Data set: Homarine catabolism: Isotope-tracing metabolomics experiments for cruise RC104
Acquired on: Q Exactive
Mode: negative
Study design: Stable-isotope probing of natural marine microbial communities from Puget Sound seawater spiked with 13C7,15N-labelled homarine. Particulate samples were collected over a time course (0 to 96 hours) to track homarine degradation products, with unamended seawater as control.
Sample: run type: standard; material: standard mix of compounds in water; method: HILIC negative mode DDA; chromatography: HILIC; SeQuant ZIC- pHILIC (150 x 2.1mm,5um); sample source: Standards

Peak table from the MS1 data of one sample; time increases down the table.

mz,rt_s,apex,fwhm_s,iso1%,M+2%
226.9511,1162,1.4e4,39,-,-
256.9119,1162,1.4e4,23,-,-
126.0184,1162,1.2e4,12,-,-
240.9370,1162,1.0e4,7,-,-
160.9484,1162,1.0e4,13,-,-
212.0182,1163,3.6e4,18,-,-
273.9250,1163,1.3e4,32,-,-
274.9091,1163,1.2e4,13,-,-
72.0078,1163,1.0e4,7,-,-
225.0888,1165,2.1e4,69,-,-
109.0758,1165,1.6e4,37,-,-
115.0289,1165,1.5e4,16,-,-
127.0137,1165,1.3e4,7,-,-
121.0588,1165,1.3e4,9,-,-
194.9639,1165,1.3e4,40,-,-
228.9396,1165,1.2e4,51,-,-
185.0460,1165,1.2e4,30,-,-
199.9563,1165,1.1e4,9,-,-
139.0614,1165,1.0e4,9,-,-
190.9422,1166,2.8e4,18,-,-
148.0617,1166,1.3e4,17,-,-
356.8939,1166,1.0e4,13,-,-
214.9330,1167,3.8e4,40,-,-
121.0283,1167,3.2e4,14,-,-
212.1328,1168,2.7e4,14,-,-
117.9274,1168,1.1e4,29,-,-
93.0000,1168,1.0e4,13,-,-
178.0613,1170,3.4e4,14,-,-
210.0778,1170,1.9e4,7,-,-
274.9216,1170,1.8e4,17,-,-
184.0066,1170,1.6e4,26,-,-
155.9994,1170,1.3e4,6,-,-
190.0614,1170,1.3e4,7,-,-
149.0347,1170,1.2e4,6,-,-
143.0703,1170,1.1e4,39,-,-
141.0003,1171,6.7e4,77,-,-
119.0602,1171,3.1e4,7,-,-
134.9598,1171,2.5e4,9,-,-
129.0545,1171,2.0e4,32,-,-
212.1309,1172,3.3e4,22,-,-
